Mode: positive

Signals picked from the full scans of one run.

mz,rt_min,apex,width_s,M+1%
217.104,5.27,2.8e3,10,-
126.989,5.27,4.5e3,11,-
229.142,5.27,2.8e3,9,-
238.216,5.28,4.5e3,4,-
167.549,5.28,2.9e3,56,-
239.969,5.28,1.1e4,5,-
90.508,5.28,5.0e3,3,-
231.907,5.29,6.2e3,11,-
839.460,5.29,6.9e3,3,-
839.663,5.29,5.6e3,3,-
839.258,5.29,5.3e3,3,-
847.049,5.29,4.5e3,3,-
847.248,5.29,3.3e3,3,-
846.848,5.29,2.7e3,3,35
840.063,5.29,2.6e3,3,-
839.858,5.30,3.9e3,3,-
282.907,5.30,4.7e3,9,-
219.896,5.30,3.7e3,9,-
245.917,5.32,2.7e3,4,-
174.127,5.32,1.9e4,3,14
229.142,5.32,2.7e3,1,-
209.191,5.33,4.1e3,5,-
239.966,5.34,1.1e4,13,-
298.275,5.34,4.4e3,3,-
168.027,5.34,3.6e3,8,-
324.235,5.35,1.3e4,3,22
242.282,5.35,2.9e3,4,-
282.903,5.36,4.7e3,6,-
185.115,5.36,4.6e3,76,-
229.139,5.36,2.6e3,6,-
216.950,5.37,3.1e3,15,-
282.907,5.38,4.6e3,4,-
126.989,5.38,4.3e3,8,-
225.911,5.38,2.9e3,63,-
257.979,5.40,4.4e3,3,-
236.999,5.40,2.9e3,28,-
453.169,5.41,7.1e3,7,23
437.192,5.41,1.7e4,4,25
231.907,5.41,6.1e3,7,-
415.212,5.41,6.0e3,4,26
